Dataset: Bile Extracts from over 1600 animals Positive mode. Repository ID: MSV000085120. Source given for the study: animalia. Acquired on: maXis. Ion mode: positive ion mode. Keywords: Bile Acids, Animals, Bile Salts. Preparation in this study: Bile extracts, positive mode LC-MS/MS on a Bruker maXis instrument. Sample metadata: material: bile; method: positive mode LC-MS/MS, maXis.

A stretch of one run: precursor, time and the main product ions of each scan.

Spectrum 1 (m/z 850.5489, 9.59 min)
BEGIN PEAKS
146.980 = 732
261.139 = 89
390.179 = 85
420.153 = 305
421.156 = 105
467.253 = 79
577.519 = 190
578.530 = 110
599.506 = 322
600.494 = 93
601.510 = 74
723.492 = 516
724.498 = 269
780.536 = 70
782.565 = 1000
783.562 = 393
784.570 = 132
848.473 = 67
END PEAKS

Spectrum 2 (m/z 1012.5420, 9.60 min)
BEGIN PEAKS
146.979 = 299
421.228 = 183
422.233 = 75
603.536 = 53
625.521 = 176
626.526 = 101
749.421 = 57
749.509 = 362
750.504 = 123
750.542 = 100
808.428 = 78
808.581 = 1000
809.577 = 659
810.583 = 192
811.584 = 120
876.561 = 55
1008.510 = 75
1010.595 = 60
END PEAKS

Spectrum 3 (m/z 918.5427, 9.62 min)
BEGIN PEAKS
146.963 = 236
146.980 = 590
421.144 = 77
421.233 = 406
422.229 = 123
577.484 = 136
577.530 = 195
599.490 = 333
600.498 = 233
723.490 = 399
724.499 = 179
780.567 = 147
782.564 = 1000
783.577 = 454
784.562 = 186
808.582 = 212
809.559 = 110
915.713 = 99
END PEAKS

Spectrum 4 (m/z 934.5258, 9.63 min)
BEGIN PEAKS
146.980 = 536
184.072 = 100
421.232 = 273
603.535 = 89
625.517 = 334
626.498 = 143
749.443 = 146
749.505 = 437
750.512 = 295
782.556 = 131
783.565 = 92
796.576 = 96
797.600 = 91
808.574 = 1000
809.480 = 103
809.578 = 525
810.553 = 98
810.587 = 139
END PEAKS

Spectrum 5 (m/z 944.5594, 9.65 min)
BEGIN PEAKS
146.979 = 347
421.231 = 94
603.534 = 98
625.516 = 318
626.514 = 160
749.503 = 406
750.507 = 198
751.515 = 44
808.583 = 1000
809.466 = 52
809.586 = 466
810.581 = 103
END PEAKS

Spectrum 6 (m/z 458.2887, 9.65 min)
BEGIN PEAKS
95.078 = 44
109.101 = 202
111.118 = 50
123.113 = 120
137.131 = 109
151.145 = 54
165.159 = 44
167.992 = 1000
168.992 = 94
169.990 = 89
208.020 = 135
234.040 = 69
248.053 = 66
249.060 = 49
346.151 = 123
346.164 = 141
347.175 = 62
458.292 = 207
END PEAKS

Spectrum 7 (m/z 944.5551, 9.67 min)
BEGIN PEAKS
146.980 = 392
421.216 = 81
421.235 = 95
603.531 = 142
604.532 = 64
625.515 = 397
626.515 = 206
627.522 = 54
749.509 = 383
750.421 = 47
750.515 = 232
751.520 = 59
808.338 = 54
808.581 = 1000
809.583 = 589
810.577 = 152
END PEAKS

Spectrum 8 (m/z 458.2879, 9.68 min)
BEGIN PEAKS
95.083 = 77
109.100 = 74
110.104 = 61
111.114 = 65
123.111 = 168
137.130 = 141
151.151 = 61
167.949 = 65
167.992 = 1000
168.995 = 57
169.986 = 57
208.111 = 58
248.044 = 102
346.163 = 103
347.164 = 91
392.223 = 56
456.424 = 70
458.285 = 204
END PEAKS

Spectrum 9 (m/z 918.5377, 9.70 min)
BEGIN PEAKS
146.980 = 469
421.229 = 373
540.199 = 79
577.514 = 151
578.517 = 82
599.497 = 262
600.511 = 119
723.488 = 465
724.432 = 87
724.504 = 167
749.513 = 181
780.545 = 102
782.438 = 89
782.562 = 1000
783.578 = 548
784.582 = 149
808.554 = 84
809.582 = 108
END PEAKS

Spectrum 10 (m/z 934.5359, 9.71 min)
BEGIN PEAKS
146.977 = 431
299.152 = 83
320.100 = 75
421.231 = 374
603.522 = 112
625.526 = 270
626.522 = 147
737.497 = 120
749.512 = 382
750.517 = 197
782.571 = 216
783.555 = 76
808.446 = 80
808.581 = 1000
809.581 = 362
810.591 = 112
931.697 = 106
932.703 = 77
END PEAKS

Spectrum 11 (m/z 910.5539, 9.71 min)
BEGIN PEAKS
146.978 = 130
421.232 = 162
530.238 = 151
531.232 = 92
586.307 = 92
723.482 = 99
724.419 = 93
724.487 = 92
749.499 = 99
782.467 = 88
782.563 = 419
783.565 = 258
808.578 = 513
809.590 = 321
810.592 = 129
907.609 = 94
908.501 = 136
910.563 = 1000
END PEAKS

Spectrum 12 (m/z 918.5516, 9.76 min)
BEGIN PEAKS
146.980 = 427
421.232 = 303
422.247 = 90
577.516 = 134
578.524 = 102
599.365 = 68
599.500 = 365
600.517 = 92
723.493 = 377
724.494 = 163
725.476 = 107
782.421 = 62
782.571 = 1000
783.503 = 98
783.568 = 405
784.587 = 93
808.550 = 86
916.642 = 64
END PEAKS

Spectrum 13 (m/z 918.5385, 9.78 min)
BEGIN PEAKS
146.981 = 662
184.070 = 103
421.200 = 141
421.230 = 158
597.481 = 94
599.507 = 385
600.467 = 98
600.512 = 223
723.490 = 501
724.455 = 128
724.504 = 215
782.440 = 105
782.571 = 1000
783.574 = 500
784.568 = 233
808.537 = 90
808.597 = 101
915.580 = 93
END PEAKS

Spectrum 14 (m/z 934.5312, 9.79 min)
BEGIN PEAKS
146.981 = 634
164.985 = 160
421.232 = 345
603.526 = 125
625.456 = 112
625.511 = 228
626.513 = 114
749.511 = 547
750.518 = 218
782.558 = 128
783.576 = 99
808.586 = 1000
809.589 = 496
810.587 = 148
930.224 = 105
931.238 = 213
932.164 = 94
932.222 = 127
END PEAKS

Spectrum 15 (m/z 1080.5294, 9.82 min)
BEGIN PEAKS
146.975 = 117
421.227 = 502
422.226 = 118
603.535 = 55
625.474 = 88
625.514 = 134
626.522 = 66
749.514 = 273
750.509 = 133
782.516 = 54
782.568 = 79
808.377 = 53
808.576 = 1000
809.440 = 62
809.589 = 441
810.588 = 69
876.576 = 71
877.582 = 56
END PEAKS

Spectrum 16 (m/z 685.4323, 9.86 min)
BEGIN PEAKS
685.433 = 1000
END PEAKS

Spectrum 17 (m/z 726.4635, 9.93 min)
BEGIN PEAKS
685.435 = 1000
686.438 = 448
687.441 = 111
END PEAKS

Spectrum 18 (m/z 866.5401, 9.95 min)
BEGIN PEAKS
146.979 = 866
184.075 = 91
465.258 = 58
603.477 = 71
603.540 = 108
625.515 = 445
626.519 = 193
737.500 = 114
749.503 = 478
750.511 = 252
782.540 = 75
796.575 = 116
797.584 = 130
808.590 = 1000
809.579 = 497
810.546 = 110
810.601 = 125
863.603 = 62
END PEAKS

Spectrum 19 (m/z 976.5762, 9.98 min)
BEGIN PEAKS
261.147 = 177
336.064 = 166
376.166 = 513
406.141 = 1000
407.150 = 474
408.137 = 224
421.228 = 485
422.235 = 188
473.266 = 202
580.261 = 181
596.246 = 449
625.515 = 351
749.512 = 261
782.575 = 330
790.457 = 170
808.586 = 826
809.577 = 289
976.570 = 706
END PEAKS

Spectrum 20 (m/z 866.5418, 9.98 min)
BEGIN PEAKS
146.979 = 602
421.231 = 97
603.534 = 219
613.507 = 72
625.456 = 144
625.518 = 394
626.502 = 196
738.509 = 69
749.504 = 440
750.516 = 222
751.524 = 73
796.580 = 174
797.565 = 107
808.413 = 89
808.583 = 1000
809.518 = 120
809.591 = 487
810.587 = 178
END PEAKS

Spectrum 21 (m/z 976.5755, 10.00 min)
BEGIN PEAKS
146.982 = 342
376.172 = 406
406.143 = 1000
407.147 = 359
421.233 = 419
503.285 = 127
596.194 = 132
596.248 = 263
625.514 = 313
667.335 = 162
749.499 = 168
750.490 = 138
782.572 = 326
783.541 = 132
790.453 = 157
808.582 = 910
809.591 = 307
976.567 = 551
END PEAKS

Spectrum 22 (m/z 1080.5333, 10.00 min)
BEGIN PEAKS
421.229 = 1000
422.235 = 146
749.511 = 57
808.584 = 202
809.591 = 91
END PEAKS

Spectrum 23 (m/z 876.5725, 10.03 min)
BEGIN PEAKS
146.981 = 446
603.536 = 170
604.534 = 75
625.516 = 426
626.521 = 195
627.515 = 42
749.509 = 481
750.514 = 204
751.515 = 48
808.584 = 1000
809.587 = 433
810.584 = 117
END PEAKS

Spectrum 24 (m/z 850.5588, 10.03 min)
BEGIN PEAKS
146.953 = 64
146.979 = 556
164.992 = 92
239.238 = 52
577.515 = 187
578.509 = 55
599.505 = 371
600.507 = 173
723.419 = 88
723.498 = 428
724.501 = 199
725.498 = 64
780.558 = 59
782.437 = 73
782.572 = 1000
783.569 = 336
784.524 = 63
784.583 = 106
END PEAKS

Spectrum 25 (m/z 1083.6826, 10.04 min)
BEGIN PEAKS
321.145 = 45
421.231 = 1000
422.236 = 186
749.502 = 57
808.591 = 236
809.586 = 131
END PEAKS

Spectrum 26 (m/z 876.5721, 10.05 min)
BEGIN PEAKS
146.981 = 483
164.990 = 51
465.239 = 45
603.534 = 159
604.550 = 70
625.515 = 480
626.521 = 215
749.511 = 602
750.511 = 228
751.519 = 45
808.585 = 1000
809.584 = 495
810.596 = 133
END PEAKS

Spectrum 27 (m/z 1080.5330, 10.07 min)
BEGIN PEAKS
146.982 = 63
421.231 = 1000
422.235 = 182
625.514 = 107
749.514 = 130
750.474 = 47
750.519 = 60
782.572 = 44
808.492 = 89
808.587 = 591
809.590 = 282
810.587 = 75
END PEAKS

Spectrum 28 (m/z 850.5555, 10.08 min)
BEGIN PEAKS
146.982 = 1000
164.988 = 72
577.515 = 246
578.520 = 94
578.558 = 70
579.525 = 63
599.499 = 566
600.504 = 264
601.514 = 66
723.418 = 232
723.495 = 557
724.496 = 240
780.523 = 85
782.449 = 86
782.574 = 989
783.576 = 567
784.560 = 179
848.642 = 111
END PEAKS

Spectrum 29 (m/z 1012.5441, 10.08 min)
BEGIN PEAKS
146.982 = 210
421.228 = 54
603.523 = 48
625.513 = 188
626.519 = 72
749.512 = 298
750.522 = 130
808.584 = 1000
809.590 = 477
810.597 = 169
876.568 = 59
END PEAKS

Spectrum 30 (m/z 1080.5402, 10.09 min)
BEGIN PEAKS
146.981 = 46
321.152 = 44
421.156 = 74
421.231 = 1000
422.233 = 180
625.513 = 81
626.501 = 50
749.406 = 49
749.506 = 155
750.519 = 86
782.550 = 47
808.463 = 67
808.583 = 581
809.586 = 353
810.599 = 69
876.553 = 54
END PEAKS
